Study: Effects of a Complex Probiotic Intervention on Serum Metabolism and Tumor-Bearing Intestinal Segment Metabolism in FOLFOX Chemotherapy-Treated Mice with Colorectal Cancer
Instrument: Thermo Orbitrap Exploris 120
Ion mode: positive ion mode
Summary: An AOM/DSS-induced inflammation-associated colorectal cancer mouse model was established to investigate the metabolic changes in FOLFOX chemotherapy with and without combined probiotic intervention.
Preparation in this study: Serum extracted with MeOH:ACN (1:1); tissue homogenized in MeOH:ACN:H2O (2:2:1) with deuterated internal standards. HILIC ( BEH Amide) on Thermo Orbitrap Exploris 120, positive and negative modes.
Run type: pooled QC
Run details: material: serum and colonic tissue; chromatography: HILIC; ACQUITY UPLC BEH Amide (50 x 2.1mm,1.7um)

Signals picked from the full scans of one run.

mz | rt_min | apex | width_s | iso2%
112.087 | 3.63 | 2.3e6 | 9 | -
104.071 | 3.63 | 1.3e6 | 4 | -
87.044 | 3.63 | 4.0e5 | 3 | -
86.060 | 3.63 | 3.7e5 | 4 | -
95.060 | 3.63 | 2.9e5 | 9 | -
202.071 | 3.63 | 2.6e5 | 3 | -
84.044 | 3.63 | 2.1e5 | 11 | -
109.102 | 3.63 | 1.7e5 | 3 | -
165.051 | 3.63 | 1.4e5 | 94 | -
214.112 | 3.63 | 1.3e5 | 11 | -
76.039 | 3.63 | 1.1e5 | 10 | -
93.082 | 3.64 | 3.0e6 | 3 | -
92.098 | 3.64 | 2.5e6 | 3 | -
174.087 | 3.64 | 1.1e6 | 8 | -
203.114 | 3.64 | 7.6e5 | 4 | -
276.156 | 3.64 | 6.0e5 | 2 | -
659.337 | 3.64 | 3.3e5 | 2 | -
216.134 | 3.64 | 2.5e5 | 4 | -
73.059 | 3.64 | 1.7e5 | 3 | -
209.128 | 3.64 | 1.2e5 | 4 | -
351.182 | 3.64 | 8.3e4 | 13 | -
155.045 | 3.64 | 7.0e4 | 14 | -
338.342 | 3.64 | 6.7e4 | 17 | -
241.155 | 3.65 | 2.9e6 | 4 | -
283.084 | 3.65 | 2.0e6 | 3 | -
120.066 | 3.65 | 1.4e6 | 12 | -
244.075 | 3.65 | 1.1e6 | 4 | -
166.053 | 3.65 | 6.1e5 | 8 | -
261.102 | 3.65 | 6.0e5 | 4 | -
231.170 | 3.65 | 5.6e5 | 3 | -
74.060 | 3.65 | 4.5e5 | 15 | -
299.058 | 3.65 | 4.0e5 | 4 | -
281.150 | 3.65 | 3.7e5 | 4 | -
314.160 | 3.65 | 2.0e5 | 4 | -
189.123 | 3.65 | 2.0e5 | 4 | -
147.068 | 3.65 | 1.6e5 | 5 | -
217.155 | 3.65 | 1.5e5 | 3 | -
157.061 | 3.65 | 1.1e5 | 8 | -
358.980 | 3.65 | 7.0e4 | 5 | -
220.106 | 3.66 | 5.9e5 | 3 | -
317.179 | 3.66 | 5.1e5 | 4 | -
184.133 | 3.66 | 2.4e5 | 7 | -
132.113 | 3.66 | 2.2e5 | 5 | -
236.080 | 3.66 | 1.7e5 | 3 | -
115.087 | 3.66 | 1.6e5 | 6 | -
266.173 | 3.66 | 1.0e5 | 15 | -
174.112 | 3.66 | 9.5e4 | 5 | -
165.066 | 3.66 | 8.5e4 | 38 | -
98.060 | 3.66 | 8.1e4 | 7 | -
145.097 | 3.66 | 8.0e4 | 8 | -
400.990 | 3.66 | 7.2e4 | 5 | -
130.043 | 3.66 | 7.0e4 | 4 | -
145.061 | 3.66 | 6.8e4 | 7 | -
84.044 | 3.68 | 2.6e6 | 4 | -
171.113 | 3.68 | 1.6e5 | 4 | -
318.987 | 3.68 | 1.4e5 | 5 | -
213.066 | 3.68 | 1.1e5 | 13 | -
157.083 | 3.68 | 9.2e4 | 13 | -
195.123 | 3.68 | 9.1e4 | 12 | -
257.161 | 3.68 | 8.7e4 | 4 | -
96.056 | 3.68 | 7.1e4 | 14 | -
337.143 | 3.68 | 6.7e4 | 11 | -
262.129 | 3.69 | 7.0e5 | 3 | -
297.145 | 3.69 | 4.2e5 | 3 | -
253.015 | 3.69 | 2.8e5 | 5 | -
188.035 | 3.69 | 2.0e5 | 6 | -
213.022 | 3.69 | 1.8e5 | 5 | -
661.334 | 3.69 | 1.3e5 | 4 | -
379.008 | 3.69 | 1.2e5 | 5 | -
295.026 | 3.69 | 1.0e5 | 5 | -
91.050 | 3.69 | 9.3e4 | 12 | -
186.149 | 3.69 | 9.3e4 | 3 | -
176.128 | 3.70 | 2.1e6 | 3 | -
191.040 | 3.70 | 1.9e6 | 6 | -
185.032 | 3.70 | 1.0e6 | 5 | 7
156.077 | 3.70 | 7.4e5 | 7 | -
101.071 | 3.70 | 7.0e5 | 6 | -
151.048 | 3.70 | 5.8e5 | 5 | -
152.032 | 3.70 | 5.0e5 | 5 | -
359.125 | 3.70 | 4.0e5 | 5 | -
174.149 | 3.70 | 3.1e5 | 4 | -
182.081 | 3.70 | 2.3e5 | 4 | -
430.162 | 3.70 | 1.9e5 | 5 | -
133.097 | 3.70 | 1.4e5 | 6 | -
207.014 | 3.70 | 1.4e5 | 5 | -
172.133 | 3.70 | 1.3e5 | 7 | -
375.099 | 3.70 | 1.3e5 | 6 | -
381.074 | 3.70 | 1.2e5 | 4 | -
288.087 | 3.70 | 1.2e5 | 8 | -
167.022 | 3.70 | 1.2e5 | 5 | -
259.139 | 3.70 | 1.1e5 | 14 | -
273.043 | 3.70 | 1.0e5 | 5 | -
137.107 | 3.70 | 9.3e4 | 14 | -
134.081 | 3.70 | 9.3e4 | 13 | -
281.048 | 3.70 | 8.4e4 | 9 | -
298.000 | 3.70 | 8.3e4 | 5 | -
192.098 | 3.70 | 8.2e4 | 12 | -
110.071 | 3.70 | 8.1e4 | 12 | -
189.135 | 3.70 | 7.7e4 | 7 | -
402.098 | 3.70 | 7.0e4 | 5 | -
203.139 | 3.70 | 6.7e4 | 5 | -
316.176 | 3.72 | 3.4e6 | 7 | -
360.202 | 3.72 | 1.6e6 | 4 | -
359.092 | 3.72 | 5.0e5 | 4 | -
214.107 | 3.72 | 3.5e5 | 5 | -
148.074 | 3.72 | 2.9e5 | 7 | -
188.176 | 3.72 | 1.9e5 | 40 | -
146.081 | 3.72 | 1.0e5 | 15 | -
276.196 | 3.72 | 1.0e5 | 12 | -
272.126 | 3.72 | 7.3e4 | 4 | -
294.108 | 3.72 | 7.3e4 | 4 | -
187.108 | 3.72 | 7.2e4 | 5 | -
178.058 | 3.72 | 6.7e4 | 7 | -
118.086 | 3.73 | 1.3e6 | 4 | -
132.102 | 3.73 | 1.1e6 | 4 | -
140.002 | 3.73 | 4.5e5 | 39 | -
190.119 | 3.73 | 2.7e5 | 20 | -
92.037 | 3.73 | 8.6e4 | 68 | -
448.144 | 3.74 | 3.2e6 | 5 | -
298.064 | 3.74 | 1.8e6 | 5 | -
492.669 | 3.74 | 8.4e5 | 3 | -
161.130 | 3.74 | 5.1e5 | 3 | -
101.060 | 3.74 | 4.6e5 | 3 | -
616.195 | 3.74 | 3.0e5 | 4 | -
464.117 | 3.74 | 2.8e5 | 5 | -
421.132 | 3.74 | 1.7e5 | 5 | -
158.013 | 3.74 | 1.6e5 | 88 | -
526.432 | 3.74 | 1.1e5 | 24 | -
262.103 | 3.75 | 3.3e6 | 3 | -
705.246 | 3.75 | 2.6e6 | 3 | -
523.200 | 3.75 | 2.0e6 | 3 | -
622.173 | 3.75 | 1.9e6 | 3 | -
125.000 | 3.75 | 1.7e6 | 3 | -
261.605 | 3.75 | 9.6e5 | 3 | -
240.099 | 3.75 | 7.9e5 | 3 | -
559.178 | 3.75 | 6.5e5 | 3 | -
71.072 | 3.75 | 5.1e5 | 3 | -
98.984 | 3.75 | 4.1e5 | 3 | -
98.982 | 3.75 | 3.3e5 | 3 | -
166.063 | 3.75 | 2.4e5 | 3 | -
71.073 | 3.75 | 2.3e5 | 3 | -
198.974 | 3.75 | 2.3e5 | 4 | -
302.073 | 3.75 | 2.0e5 | 3 | -
361.088 | 3.76 | 3.3e6 | 3 | -
336.088 | 3.76 | 2.9e6 | 3 | -
483.187 | 3.76 | 2.6e6 | 3 | -
404.131 | 3.76 | 2.4e6 | 3 | -
384.066 | 3.76 | 2.1e6 | 3 | -
521.143 | 3.76 | 1.6e6 | 3 | -
386.121 | 3.76 | 1.5e6 | 3 | -
501.197 | 3.76 | 1.4e6 | 3 | -
283.110 | 3.76 | 9.5e5 | 3 | -
539.155 | 3.76 | 9.3e5 | 3 | -
426.113 | 3.76 | 7.1e5 | 3 | -
124.997 | 3.76 | 5.9e5 | 3 | -
86.097 | 3.76 | 5.1e5 | 4 | -
420.101 | 3.76 | 4.9e5 | 3 | -
86.095 | 3.76 | 4.9e5 | 3 | -
403.135 | 3.76 | 4.7e5 | 3 | -
383.070 | 3.76 | 4.5e5 | 3 | -
344.073 | 3.76 | 3.8e5 | 3 | -
385.124 | 3.76 | 2.9e5 | 3 | -
273.095 | 3.76 | 2.5e5 | 3 | -
368.109 | 3.76 | 2.3e5 | 3 | -
227.081 | 3.76 | 2.1e5 | 4 | -
442.084 | 3.76 | 1.7e5 | 3 | -
70.023 | 3.76 | 1.6e5 | 3 | -
685.204 | 3.76 | 1.4e5 | 5 | -
628.500 | 3.76 | 1.3e5 | 5 | -
297.069 | 3.77 | 2.0e6 | 5 | -
189.123 | 3.77 | 1.5e6 | 3 | -
586.169 | 3.77 | 1.2e6 | 3 | -
432.222 | 3.77 | 1.1e6 | 5 | -
473.143 | 3.77 | 1.1e6 | 3 | -
440.061 | 3.77 | 4.5e5 | 4 | -
590.146 | 3.77 | 4.4e5 | 3 | -
365.070 | 3.77 | 4.3e5 | 6 | -
673.221 | 3.77 | 3.8e5 | 3 | -
360.125 | 3.77 | 3.1e5 | 6 | -
225.100 | 3.77 | 2.9e5 | 3 | -
533.122 | 3.77 | 2.4e5 | 4 | -
600.185 | 3.77 | 2.0e5 | 4 | -
167.010 | 3.77 | 1.9e5 | 3 | -
342.114 | 3.77 | 1.7e5 | 4 | -
407.117 | 3.77 | 1.6e5 | 5 | -
318.077 | 3.77 | 1.5e5 | 4 | -
616.227 | 3.77 | 1.3e5 | 4 | -
611.186 | 3.77 | 1.0e5 | 6 | -
266.076 | 3.78 | 1.2e6 | 4 | -
188.992 | 3.78 | 6.9e5 | 4 | -
400.196 | 3.78 | 6.7e5 | 3 | -
282.050 | 3.78 | 5.0e5 | 4 | -
416.117 | 3.78 | 4.9e5 | 3 | -
184.980 | 3.78 | 2.1e5 | 3 | -
217.155 | 3.78 | 1.9e5 | 3 | -
353.030 | 3.78 | 1.4e5 | 3 | -
188.103 | 3.78 | 7.6e4 | 4 | -
570.459 | 3.78 | 7.2e4 | 43 | -
302.160 | 3.80 | 2.4e6 | 3 | -
175.108 | 3.80 | 3.5e5 | 4 | -
388.161 | 3.80 | 2.1e5 | 2 | -
188.082 | 3.80 | 1.1e5 | 6 | -
85.132 | 3.80 | 1.0e5 | 20 | -
116.082 | 3.80 | 8.2e4 | 9 | -
212.101 | 3.80 | 7.8e4 | 5 | -
171.089 | 3.80 | 7.3e4 | 15 | -
169.058 | 3.81 | 2.3e6 | 8 | -
120.066 | 3.81 | 1.1e6 | 15 | -
216.063 | 3.81 | 1.1e6 | 3 | -
334.186 | 3.81 | 6.7e5 | 3 | -
185.032 | 3.81 | 5.3e5 | 9 | -
238.045 | 3.81 | 4.5e5 | 2 | -
260.027 | 3.81 | 3.4e5 | 3 | -
151.048 | 3.81 | 2.4e5 | 8 | -
176.093 | 3.81 | 2.4e5 | 3 | -
430.162 | 3.81 | 2.3e5 | 15 | -
152.032 | 3.81 | 2.2e5 | 8 | -
172.083 | 3.81 | 1.8e5 | 3 | -
198.053 | 3.81 | 1.4e5 | 2 | -
477.171 | 3.81 | 1.2e5 | 5 | -
402.099 | 3.81 | 1.0e5 | 14 | -
98.975 | 3.81 | 8.9e4 | 36 | -
130.055 | 3.81 | 8.1e4 | 5 | -
446.136 | 3.81 | 8.0e4 | 12 | -
85.048 | 3.81 | 7.7e4 | 10 | -
130.043 | 3.81 | 7.5e4 | 7 | -
188.035 | 3.81 | 7.0e4 | 8 | -
332.171 | 3.82 | 1.4e6 | 3 | -
359.125 | 3.82 | 4.7e5 | 19 | -
147.069 | 3.82 | 1.4e5 | 9 | -
172.097 | 3.82 | 9.3e4 | 69 | -
215.139 | 3.82 | 8.3e4 | 3 | -
211.144 | 3.82 | 7.0e4 | 5 | -
365.106 | 3.83 | 1.7e5 | 5 | -
459.288 | 3.83 | 1.3e5 | 5 | -
388.118 | 3.83 | 1.0e5 | 5 | -
255.065 | 3.83 | 7.4e4 | 3 | -
160.097 | 3.83 | 6.6e4 | 26 | -
159.077 | 3.85 | 2.7e6 | 8 | -
288.145 | 3.85 | 1.1e6 | 3 | -
106.050 | 3.85 | 5.9e5 | 16 | -
276.193 | 3.85 | 5.2e5 | 4 | -
133.061 | 3.85 | 4.9e5 | 13 | -
225.207 | 3.85 | 4.8e5 | 100 | -
220.067 | 3.85 | 4.7e5 | 7 | -
113.071 | 3.85 | 2.1e5 | 9 | -
87.055 | 3.85 | 1.6e5 | 61 | -
203.150 | 3.85 | 1.4e5 | 37 | -
147.070 | 3.85 | 1.3e5 | 8 | -
85.027 | 3.85 | 1.1e5 | 5 | -
177.100 | 3.85 | 7.9e4 | 7 | -
177.025 | 3.85 | 7.8e4 | 15 | -
259.094 | 3.85 | 7.4e4 | 5 | -
147.066 | 3.85 | 7.2e4 | 9 | -
236.041 | 3.85 | 6.7e4 | 9 | -
91.050 | 3.86 | 1.1e5 | 19 | -
173.103 | 3.86 | 9.1e4 | 12 | -
192.098 | 3.86 | 8.4e4 | 8 | -
141.077 | 3.86 | 8.3e4 | 19 | -
96.056 | 3.86 | 7.0e4 | 20 | -
158.092 | 3.86 | 6.7e4 | 14 | -
310.155 | 3.86 | 6.7e4 | 4 | -
383.204 | 3.87 | 4.3e5 | 6 | -
171.096 | 3.87 | 3.5e5 | 20 | -
676.830 | 3.87 | 1.7e5 | 3 | -
113.082 | 3.87 | 1.5e5 | 29 | -
157.083 | 3.87 | 1.4e5 | 18 | -
153.071 | 3.87 | 8.4e4 | 4 | -
360.076 | 3.87 | 8.3e4 | 4 | -
139.062 | 3.87 | 7.7e4 | 34 | -
382.057 | 3.87 | 7.5e4 | 4 | -
214.059 | 3.89 | 1.5e6 | 7 | 7
203.139 | 3.89 | 8.9e5 | 11 | -
357.214 | 3.89 | 7.9e5 | 4 | -
102.055 | 3.89 | 5.5e5 | 12 | -
136.064 | 3.89 | 4.8e5 | 5 | -
309.130 | 3.89 | 3.7e5 | 5 | -
89.055 | 3.89 | 2.9e5 | 4 | -
133.097 | 3.89 | 2.2e5 | 19 | -
214.006 | 3.89 | 2.0e5 | 5 | -
225.121 | 3.89 | 1.9e5 | 9 | -
375.099 | 3.89 | 1.9e5 | 15 | -
192.024 | 3.89 | 1.7e5 | 4 | -
198.038 | 3.89 | 1.7e5 | 5 | -
107.065 | 3.89 | 1.5e5 | 4 | -
220.020 | 3.89 | 1.4e5 | 6 | -
331.111 | 3.89 | 1.4e5 | 3 | -
288.088 | 3.89 | 1.3e5 | 19 | -
157.061 | 3.89 | 1.1e5 | 4 | -
229.129 | 3.89 | 1.1e5 | 9 | -
189.135 | 3.89 | 9.0e4 | 18 | -
155.043 | 3.89 | 8.9e4 | 12 | -
138.974 | 3.89 | 7.4e4 | 9 | -
290.135 | 3.90 | 2.0e5 | 5 | -
707.421 | 3.90 | 1.6e5 | 6 | -
304.176 | 3.90 | 1.4e5 | 3 | -
134.081 | 3.90 | 7.9e4 | 5 | -
176.067 | 3.91 | 5.6e5 | 2 | -
218.125 | 3.91 | 1.7e5 | 3 | -
157.170 | 3.91 | 6.8e4 | 15 | -
156.102 | 3.93 | 7.2e5 | 3 | -
376.197 | 3.93 | 1.1e5 | 3 | -
294.051 | 3.94 | 1.8e5 | 4 | -
272.172 | 3.94 | 9.0e4 | 3 | -
320.135 | 3.94 | 6.9e4 | 4 | -
184.073 | 3.95 | 1.1e6 | 3 | -
256.095 | 3.95 | 9.1e5 | 4 | -
278.077 | 3.95 | 5.3e5 | 4 | -
250.178 | 3.95 | 1.9e5 | 19 | -
189.160 | 3.95 | 1.8e5 | 37 | -
266.160 | 3.95 | 1.7e5 | 5 | -
260.172 | 3.95 | 1.7e5 | 5 | -
429.211 | 3.95 | 1.0e5 | 19 | -
222.080 | 3.97 | 3.9e5 | 3 | -
219.098 | 3.97 | 3.8e5 | 5 | -
129.102 | 3.97 | 3.2e5 | 7 | -
266.173 | 3.97 | 1.2e5 | 19 | -
162.076 | 3.98 | 2.9e5 | 11 | -
107.967 | 3.98 | 1.0e5 | 19 | -
262.982 | 3.98 | 6.9e4 | 19 | -
663.325 | 3.98 | 6.9e4 | 3 | -
468.294 | 4.00 | 2.2e5 | 5 | -
301.141 | 4.00 | 1.2e5 | 19 | -
213.124 | 4.01 | 6.0e5 | 7 | -
350.181 | 4.01 | 4.6e5 | 3 | -
245.113 | 4.01 | 2.8e5 | 3 | -
263.112 | 4.01 | 1.9e5 | 3 | -
308.091 | 4.01 | 1.8e5 | 3 | -
121.069 | 4.01 | 1.6e5 | 4 | -
197.140 | 4.01 | 1.4e5 | 19 | -
144.928 | 4.01 | 1.2e5 | 19 | -
212.103 | 4.01 | 1.0e5 | 4 | -
338.145 | 4.01 | 7.1e4 | 4 | -
314.124 | 4.02 | 3.4e5 | 4 | -
286.140 | 4.02 | 3.1e5 | 5 | -
246.145 | 4.04 | 3.8e5 | 3 | -
246.156 | 4.04 | 2.4e5 | 4 | -
316.189 | 4.04 | 6.8e4 | 16 | -
207.098 | 4.05 | 1.7e5 | 6 | -
232.129 | 4.05 | 9.7e4 | 4 | -
174.099 | 4.05 | 7.6e4 | 8 | -
227.114 | 4.07 | 9.4e5 | 3 | -
249.096 | 4.07 | 1.6e5 | 3 | -
245.125 | 4.07 | 1.3e5 | 4 | -
210.088 | 4.07 | 9.9e4 | 3 | -
156.077 | 4.08 | 3.6e6 | 12 | -
229.119 | 4.08 | 3.0e6 | 5 | -
122.081 | 4.08 | 6.0e5 | 16 | -
275.135 | 4.08 | 3.3e5 | 3 | -
137.107 | 4.08 | 1.2e5 | 20 | -
374.145 | 4.09 | 1.7e5 | 4 | -
205.082 | 4.11 | 2.1e6 | 5 | -
242.079 | 4.11 | 3.3e5 | 6 | -
249.108 | 4.11 | 2.9e5 | 6 | -
295.096 | 4.11 | 2.8e5 | 4 | -
219.098 | 4.11 | 2.8e5 | 7 | -
231.098 | 4.11 | 2.6e5 | 3 | -
175.071 | 4.11 | 2.2e5 | 8 | -
133.061 | 4.12 | 5.2e5 | 6 | -
134.045 | 4.12 | 2.9e5 | 6 | -
188.055 | 4.12 | 2.1e5 | 5 | -
88.039 | 4.12 | 1.2e5 | 7 | -
142.939 | 4.13 | 7.3e5 | 5 | -
310.176 | 4.13 | 7.1e5 | 5 | -
144.982 | 4.13 | 5.3e5 | 73 | -
137.983 | 4.13 | 3.6e5 | 3 | -
144.066 | 4.13 | 3.0e5 | 28 | -
158.913 | 4.13 | 1.8e5 | 4 | -
226.180 | 4.13 | 1.4e5 | 93 | -
220.916 | 4.13 | 1.3e5 | 4 | -
240.906 | 4.13 | 9.5e4 | 4 | -
191.066 | 4.13 | 9.4e4 | 5 | -
218.975 | 4.13 | 8.6e4 | 4 | -
212.165 | 4.13 | 7.9e4 | 90 | -
340.865 | 4.13 | 6.9e4 | 5 | -
128.071 | 4.14 | 2.4e6 | 30 | -
333.141 | 4.14 | 1.7e6 | 3 | -
262.888 | 4.14 | 5.5e5 | 5 | -
293.098 | 4.14 | 4.4e5 | 4 | -
278.862 | 4.14 | 2.9e5 | 5 | -
288.254 | 4.14 | 2.7e5 | 5 | -
114.055 | 4.14 | 2.3e5 | 33 | -
244.191 | 4.14 | 1.2e5 | 100 | -
215.082 | 4.14 | 8.1e4 | 9 | -
226.084 | 4.16 | 9.9e5 | 5 | -
235.093 | 4.16 | 7.4e5 | 4 | -
309.129 | 4.16 | 4.7e5 | 3 | -
298.101 | 4.16 | 3.6e5 | 5 | -
132.066 | 4.16 | 2.6e5 | 7 | -
398.812 | 4.16 | 2.5e5 | 5 | -
262.103 | 4.16 | 2.3e5 | 3 | -
259.093 | 4.16 | 2.2e5 | 3 | -
166.053 | 4.16 | 2.1e5 | 6 | -
336.088 | 4.16 | 2.0e5 | 3 | -
213.066 | 4.16 | 1.8e5 | 29 | -
148.074 | 4.16 | 1.5e5 | 7 | -
140.118 | 4.16 | 1.4e5 | 80 | -
213.087 | 4.16 | 1.4e5 | 4 | -
166.086 | 4.16 | 1.3e5 | 113 | -
164.045 | 4.16 | 1.3e5 | 6 | -
